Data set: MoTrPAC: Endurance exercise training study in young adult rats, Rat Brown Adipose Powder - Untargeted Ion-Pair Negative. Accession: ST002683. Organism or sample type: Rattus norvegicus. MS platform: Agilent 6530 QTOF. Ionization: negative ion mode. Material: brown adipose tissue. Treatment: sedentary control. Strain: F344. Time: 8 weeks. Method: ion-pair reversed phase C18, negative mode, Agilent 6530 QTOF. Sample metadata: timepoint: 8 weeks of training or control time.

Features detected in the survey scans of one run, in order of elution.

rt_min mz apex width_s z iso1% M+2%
10.78 621.038 7.4e3 7 1 33 -
10.78 977.091 3.2e3 8 1 27 -
10.79 638.032 3.8e3 9 - - -
10.79 1146.041 2.6e3 8 - - -
10.81 146.966 1.0e4 9 - - -
10.81 782.134 7.1e3 8 1 30 -
10.86 804.885 2.8e3 9 - - -
10.86 417.119 2.7e3 7 - - -
10.86 225.927 2.5e3 8 - - -
10.89 766.068 1.1e4 5 1 25 -
10.89 634.930 7.4e3 9 1 20 -
10.89 719.907 5.1e3 9 1 20 -
10.89 755.075 4.2e3 7 - - -
10.89 750.130 3.7e3 13 - - -
10.89 697.925 3.1e3 9 - - -
10.89 776.110 2.9e3 8 - - -
10.91 713.891 2.4e3 9 - - -
10.93 628.913 5.7e3 13 1 17 -
10.94 1072.912 8.8e3 9 1 36 16
10.94 624.905 5.7e3 18 - - -
10.94 1090.887 3.1e3 13 1 32 62
10.94 989.958 2.7e3 15 1 28 -
10.94 1045.957 2.6e3 9 1 50 -
10.94 938.023 2.6e3 10 1 52 37
10.96 625.938 4.1e3 10 - - -
10.96 587.978 3.4e3 10 1 32 -
10.96 1028.003 3.3e3 7 - - -
10.96 623.923 2.8e3 15 - - -
10.96 1035.467 2.7e3 6 - - -
10.96 626.902 2.4e3 17 - - -
10.98 521.007 9.2e3 7 - - -
10.98 1068.904 8.8e3 9 1 43 48
10.98 561.908 7.9e3 11 1 16 38
10.98 652.046 7.4e3 6 1 21 -
10.98 217.003 4.1e3 18 - - -
10.98 771.947 3.7e3 5 - - -
10.98 1042.948 2.8e3 6 2 86 -
10.99 621.911 7.9e3 10 - - -
10.99 835.040 4.3e3 6 1 37 -
10.99 907.094 4.2e3 8 1 46 22
10.99 1094.895 3.5e3 11 - - -
11.01 558.900 1.1e4 11 1 18 -
11.01 549.953 5.7e3 15 1 13 -
11.01 739.203 5.5e3 15 1 34 -
11.03 1078.929 1.0e4 14 1 26 16
11.03 1100.912 4.9e3 9 - - -
11.03 1087.878 4.5e3 12 - - -
11.04 634.930 8.4e3 15 1 16 -
11.04 643.881 3.2e3 24 1 27 -
11.04 824.180 3.0e3 11 1 32 -
11.04 780.142 2.4e3 7 - - -
11.06 719.908 7.2e3 14 1 18 -
11.06 697.925 4.1e3 9 1 18 -
11.06 1122.893 3.4e3 6 1 37 -
11.06 802.124 2.4e3 6 - - -
11.08 804.885 4.6e3 14 1 15 -
11.09 889.862 3.0e3 13 - - -
11.11 439.076 2.5e3 5 - - -
11.13 772.178 2.3e3 6 - - -
11.16 462.192 6.2e3 12 - - -
11.18 571.854 3.8e3 11 - - -
11.18 749.926 3.1e3 13 - - -
11.19 187.007 3.8e3 4 - - -
11.19 231.944 3.0e3 12 - - -
11.19 316.921 2.7e3 9 - - -
11.21 100.934 8.0e3 9 - - -
11.21 395.149 6.5e3 10 1 33 -
11.21 194.989 5.9e3 7 - - -
11.21 401.899 4.7e3 10 - - -
11.21 241.011 4.7e3 7 - - -
11.21 459.193 3.2e3 7 - - -
11.21 590.960 3.1e3 9 - - -
11.21 379.296 3.0e3 6 1 25 -
11.23 115.921 9.8e3 12 - - -
11.23 63.993 7.2e3 10 - - -
11.23 161.914 6.0e3 10 - - -
11.23 62.988 4.5e3 12 - - -
11.23 822.127 4.1e3 6 1 75 -
11.23 656.832 3.8e3 10 - - -
11.23 112.986 3.3e3 8 - - -
11.23 741.809 3.0e3 10 - - -
11.23 826.788 3.0e3 9 - - -
11.23 178.978 2.7e3 5 - - -
11.23 792.174 2.7e3 6 - - -
11.24 1146.069 8.2e3 7 1 50 21
11.24 486.876 4.3e3 12 - - -
11.24 125.984 4.1e3 7 - - -
11.24 945.133 3.0e3 6 1 40 -
11.24 951.135 2.4e3 8 1 92 48
11.26 126.989 5.0e3 8 - - -
11.26 128.950 2.9e3 11 - - -
11.28 561.540 5.9e3 9 2 38 -
11.29 1097.632 9.6e3 6 2 76 -
11.29 226.995 5.9e3 6 - - -
11.29 1171.778 2.8e3 4 1 60 -
11.29 259.001 2.4e3 6 - - -
11.31 546.076 1.2e4 8 2 46 -
11.31 207.012 3.1e3 6 - - -
11.31 563.045 2.4e3 7 2 76 -
11.33 1127.097 7.9e3 9 1 41 45
11.33 1108.623 3.5e3 7 2 181 -
11.33 165.979 2.7e3 6 - - -
11.34 1104.148 1.0e4 11 2 79 -
11.34 618.203 3.5e3 6 - - -
11.34 602.210 2.5e3 9 1 44 -
11.36 1014.153 9.0e3 7 1 35 21
11.36 1115.640 4.2e3 7 1 45 -
11.36 1131.105 4.0e3 9 1 56 43
11.36 506.575 2.3e3 5 2 48 -
11.36 784.147 2.3e3 6 - - -
11.38 1159.100 1.0e4 11 1 39 20
11.38 940.622 7.2e3 4 1 32 -
11.38 941.125 3.7e3 4 2 63 -
11.38 951.614 3.5e3 4 2 79 -
11.38 1036.134 3.4e3 6 1 42 -
11.39 874.121 7.3e3 6 1 42 19
11.39 896.100 3.2e3 6 - - -
11.39 297.097 2.3e3 3 - - -
11.39 814.090 2.3e3 6 - - -
11.41 1065.002 5.5e3 6 1 26 -
11.41 1149.979 3.1e3 6 - - -
11.41 719.906 2.7e3 7 - - -
11.41 798.096 2.6e3 7 - - -
11.41 999.319 2.4e3 5 1 49 -
11.43 1125.120 9.3e3 5 - - -
11.43 612.947 6.6e3 10 - - -
11.43 116.929 5.4e3 40 - - -
11.43 551.070 5.0e3 6 - - -
11.43 1147.100 4.1e3 6 1 63 -
11.43 634.929 3.0e3 10 1 27 -
11.43 1169.090 2.4e3 6 1 48 -
11.44 415.212 3.8e3 4 - - -
11.44 1156.063 3.6e3 8 1 46 32
11.46 99.926 2.7e3 27 - - -
11.46 868.051 2.4e3 6 1 38 -
11.48 399.323 8.5e3 8 1 23 -
11.48 846.066 6.1e3 7 1 23 17
11.48 549.170 4.9e3 5 1 28 -
11.48 1141.218 2.9e3 6 1 66 39
11.48 560.277 2.4e3 6 - - -
11.49 1022.037 1.2e4 7 1 32 17
11.49 402.298 7.0e3 9 1 28 -
11.49 1191.991 4.7e3 9 1 42 19
11.49 1041.333 4.5e3 6 1 46 22
11.49 339.302 4.2e3 8 1 21 -
11.51 1107.014 6.4e3 8 1 32 19
11.51 403.556 3.6e3 6 - - -
11.51 432.181 3.2e3 5 - - -
11.51 780.124 2.9e3 5 - - -
11.51 874.091 2.7e3 6 - - -
11.51 471.159 2.3e3 4 - - -
11.53 1055.348 1.1e4 6 1 52 24
11.53 1162.308 4.1e3 5 1 54 21
11.53 1140.326 4.0e3 5 1 65 -
11.53 404.150 2.8e3 5 - - -
11.54 366.265 1.2e4 6 1 28 -
11.54 369.241 3.7e3 7 - - -
11.56 637.287 4.6e3 5 1 35 -
11.58 818.013 8.7e3 9 2 60 -
11.58 849.510 2.4e3 8 2 71 -
11.59 866.159 6.1e3 10 1 32 20
11.63 869.130 2.6e3 5 - - -
11.66 1122.189 1.2e4 7 1 44 27
11.66 1144.170 5.1e3 7 1 49 22
11.66 1166.150 3.2e3 7 1 43 -
11.66 343.261 3.1e3 6 1 35 -
11.68 477.184 8.3e3 5 1 22 -
11.69 168.990 9.0e3 6 - - -
11.69 560.592 3.2e3 8 1 28 -
11.73 1104.176 3.1e3 6 1 28 -
11.74 784.151 9.3e3 6 1 35 15
11.74 316.921 8.6e3 38 - - -
11.74 380.033 2.3e3 5 - - -
11.74 853.122 2.3e3 5 - - -
11.76 357.313 4.0e3 8 1 21 -
11.78 756.184 5.8e3 7 1 37 17
11.79 736.108 2.3e3 7 - - -
11.81 485.335 3.0e3 9 1 43 -
11.82 725.118 8.8e3 8 2 82 -
11.82 844.116 3.8e3 6 1 38 -
11.84 259.002 3.3e3 13 - - -
11.86 339.302 1.2e4 8 1 24 -
11.91 244.987 7.6e3 10 - - -
11.91 180.990 4.3e3 8 - - -
11.94 864.181 3.0e3 8 1 43 -
11.94 834.133 2.5e3 6 - - -
11.97 486.877 9.2e3 35 - - -
11.97 343.260 5.3e3 9 1 35 -
11.97 276.993 2.7e3 11 - - -
11.99 1081.719 4.7e3 23 - - -
11.99 431.028 2.7e3 19 - - -
12.02 880.176 9.2e3 7 1 31 12
12.02 741.809 7.7e3 32 - - -
12.02 911.765 5.9e3 30 - - -
12.02 357.312 5.2e3 6 1 21 -
12.02 1166.697 3.2e3 20 - - -
12.02 902.158 2.8e3 5 1 45 -
12.06 571.854 9.4e3 34 - - -
12.06 656.832 9.2e3 34 - - -
12.06 826.787 7.4e3 29 - - -
12.06 996.743 5.4e3 29 - - -
12.06 868.064 2.3e3 33 - - -
12.07 231.944 5.1e3 38 - - -
12.11 432.271 1.0e4 6 1 20 -
12.11 390.001 2.8e3 6 - - -
12.12 143.992 4.3e3 18 - - -
12.12 1075.704 3.5e3 5 - - -
12.12 990.724 3.4e3 6 - - -
12.14 463.016 6.1e3 8 - - -
12.14 141.017 5.8e3 8 - - -
12.14 465.988 4.3e3 7 - - -
12.14 305.023 2.5e3 33 - - -
12.16 299.007 8.6e3 15 - - -
12.16 222.953 7.3e3 13 - - -
12.16 880.113 3.5e3 7 1 29 -
12.16 943.109 3.2e3 7 1 34 -
12.16 965.091 2.7e3 7 1 47 -
12.16 386.959 2.7e3 9 - - -
12.16 1050.068 2.5e3 5 - - -
12.16 1044.051 2.4e3 6 1 39 -
12.17 301.981 6.0e3 12 - - -
12.17 937.092 4.9e3 7 1 38 -
12.17 959.071 4.7e3 6 - - -
12.17 377.968 4.2e3 7 - - -
12.17 889.060 4.1e3 7 1 37 -
12.17 456.998 3.1e3 5 1 37 -
12.17 474.844 2.8e3 11 - - -
12.17 1129.028 2.5e3 6 1 40 -
12.17 234.977 2.3e3 24 - - -
12.19 310.905 8.6e3 13 - - -
12.19 381.011 7.6e3 14 1 15 -
12.19 374.994 6.8e3 7 - - -
12.19 383.985 5.3e3 14 - - -
12.19 380.943 2.3e3 8 - - -
12.21 644.798 3.8e3 11 - - -
12.21 459.971 2.6e3 8 - - -
12.22 395.882 7.3e3 21 - - -
12.22 565.838 6.4e3 37 - - -
12.22 559.820 3.7e3 9 - - -
12.22 729.776 3.4e3 15 - - -
12.24 480.860 5.5e3 28 - - -
12.24 814.753 3.6e3 16 - - -
12.24 119.036 3.4e3 7 - - -
12.24 984.708 3.3e3 17 - - -
12.24 899.731 2.6e3 17 - - -
12.24 644.091 2.4e3 19 - - -
12.26 389.241 5.6e3 9 - - -
12.27 848.150 7.2e3 6 1 32 15
12.29 243.900 2.5e3 21 - - -
12.31 430.330 5.1e3 6 1 32 -
12.31 427.355 2.6e3 6 - - -
12.31 386.230 2.5e3 9 1 32 -
12.31 212.997 2.3e3 6 - - -
12.32 650.815 5.9e3 37 - - -
12.32 242.176 2.9e3 6 - - -
12.34 735.793 5.4e3 42 - - -
12.34 820.770 4.2e3 53 - - -
12.34 276.993 2.5e3 11 - - -
12.36 210.150 1.0e4 6 1 15 -
12.36 343.260 3.2e3 7 - - -
12.37 311.123 2.4e3 5 - - -
12.39 408.056 5.6e3 7 - - -
12.39 905.747 3.8e3 15 - - -
12.39 1075.702 3.2e3 62 - - -
12.44 481.016 3.1e3 21 - - -
12.46 1094.081 2.3e3 6 1 34 -
12.47 414.261 1.1e4 6 1 34 -
12.47 924.126 4.0e3 8 1 30 -
12.47 748.154 2.7e3 6 - - -
12.47 833.130 2.6e3 6 - - -
12.47 1009.103 2.6e3 6 - - -
12.47 918.109 2.4e3 5 - - -
12.49 850.166 1.0e4 8 1 31 14
12.49 431.024 2.5e3 36 - - -
12.51 872.147 2.8e3 8 - - -
12.51 309.002 2.6e3 17 - - -
12.51 513.024 2.4e3 22 - - -
12.56 521.028 2.3e3 16 - - -
12.57 387.025 3.2e3 35 - - -
12.57 527.031 2.6e3 18 - - -
12.57 575.034 2.4e3 12 - - -
12.59 230.989 3.0e3 9 - - -
12.61 563.020 2.8e3 19 - - -
12.64 512.269 7.8e3 6 1 32 -
12.64 341.005 2.7e3 30 - - -
12.66 514.284 7.8e3 6 1 29 -
12.66 454.050 4.0e3 6 - - -
12.66 545.029 3.6e3 12 - - -
12.66 484.376 2.9e3 7 - - -
12.66 537.034 2.3e3 17 - - -
12.66 695.037 2.3e3 10 - - -
12.67 307.001 2.3e3 38 - - -
12.69 401.012 2.6e3 13 - - -
12.69 411.017 2.4e3 27 - - -
12.69 535.028 2.3e3 8 - - -
12.71 908.207 2.9e3 7 1 55 -
12.71 1160.679 2.5e3 47 - - -
12.71 491.017 2.5e3 8 1 50 -
12.71 339.008 2.3e3 18 - - -
12.71 489.031 2.3e3 11 - - -
12.74 633.032 2.8e3 16 - - -
12.74 343.260 2.5e3 12 - - -
12.74 615.024 2.5e3 7 - - -
12.76 373.013 3.7e3 34 - - -
12.76 329.191 3.2e3 5 - - -
12.76 589.030 2.8e3 16 1 53 -
12.76 541.034 2.7e3 22 - - -
12.76 597.033 2.6e3 20 - - -
12.76 483.026 2.6e3 22 - - -
12.77 703.029 2.4e3 13 - - -
12.77 459.024 2.3e3 21 - - -
12.79 387.019 3.2e3 21 - - -
12.81 309.101 4.3e3 5 - - -
12.81 449.022 3.4e3 29 1 39 -
12.81 543.033 3.2e3 4 - - -
12.81 717.037 2.6e3 14 - - -
12.82 391.006 3.9e3 58 - - -
12.82 491.025 3.2e3 19 - - -
12.82 351.006 2.4e3 18 - - -
12.84 886.162 9.9e3 7 1 45 18
12.84 917.090 3.8e3 5 - - -
12.84 993.120 3.2e3 8 - - -
12.84 447.021 3.1e3 23 - - -
12.84 415.016 2.8e3 42 - - -
12.84 489.023 2.7e3 10 - - -
12.84 908.144 2.5e3 6 - - -
12.86 483.024 3.6e3 6 - - -
12.86 465.024 3.4e3 21 - - -
12.86 507.027 3.3e3 23 - - -
12.86 427.015 2.8e3 20 - - -
12.86 1078.099 2.4e3 6 - - -
12.86 286.993 2.4e3 33 - - -
12.86 971.140 2.3e3 8 - - -
12.87 469.026 5.1e3 23 - - -
12.87 631.021 3.6e3 17 - - -
12.87 431.288 3.6e3 8 - - -
12.87 425.339 3.0e3 8 - - -
12.87 475.027 2.7e3 30 - - -
12.87 339.006 2.5e3 29 - - -
12.87 377.010 2.3e3 19 - - -
12.89 715.035 3.3e3 11 - - -
12.89 521.027 3.1e3 12 - - -
12.89 363.007 2.5e3 25 - - -
12.91 459.019 3.1e3 13 - - -
12.91 397.012 2.6e3 25 - - -
12.91 400.246 2.5e3 6 - - -
12.92 613.022 6.1e3 15 - - -
12.92 497.028 4.5e3 24 - - -
12.92 661.037 3.2e3 9 - - -
12.92 771.037 3.0e3 15 - - -
12.94 401.339 4.1e3 7 - - -
12.94 421.014 3.4e3 21 - - -
12.94 359.000 3.0e3 35 - - -
12.94 417.016 3.0e3 39 - - -
12.94 319.001 2.8e3 25 - - -
12.96 280.159 4.6e3 157 - - -
12.96 685.044 4.4e3 19 - - -
12.96 423.010 4.4e3 49 - - -
12.96 467.019 4.2e3 48 - - -
12.96 625.027 3.6e3 19 - - -
12.97 469.023 4.8e3 21 - - -
12.97 495.026 3.7e3 45 - - -
12.97 454.050 2.6e3 7 - - -
12.97 658.043 2.5e3 15 - - -
12.97 403.014 2.5e3 29 - - -
12.97 439.012 2.5e3 13 - - -
12.99 428.277 4.7e3 6 - - -
12.99 441.007 4.4e3 34 - - -
12.99 503.019 3.7e3 19 - - -
13.01 558.328 6.5e3 6 1 39 -
13.01 477.016 4.5e3 42 - - -
13.01 483.018 4.1e3 6 - - -
13.01 443.018 3.1e3 22 - - -
13.01 1023.117 2.6e3 6 - - -
13.01 938.142 2.5e3 4 - - -
13.01 373.009 2.4e3 16 - - -
13.01 514.022 2.3e3 22 - - -
13.02 437.015 3.9e3 24 - - -
13.02 553.026 3.6e3 22 - - -
13.02 489.019 3.3e3 10 - - -
13.02 534.031 2.8e3 14 - - -
13.02 425.016 2.8e3 25 - - -
13.02 793.047 2.5e3 10 - - -
13.02 62.988 2.3e3 21 - - -
13.02 546.029 2.3e3 42 - - -
13.04 455.016 5.1e3 57 - - -
13.04 569.030 4.9e3 21 - - -
13.04 445.009 3.7e3 35 - - -
13.04 485.017 3.7e3 25 - - -
13.04 405.011 2.6e3 19 - - -
13.04 356.999 2.4e3 30 - - -
13.04 542.039 2.3e3 18 - - -
13.06 381.003 3.5e3 26 - - -
13.06 449.017 3.1e3 27 - - -
13.06 429.017 2.5e3 41 - - -
13.07 465.016 4.0e3 33 - - -
13.07 409.005 3.3e3 21 - - -
13.07 395.010 2.5e3 27 - - -
13.09 332.182 4.6e3 4 - - -
13.09 501.025 4.5e3 42 - - -
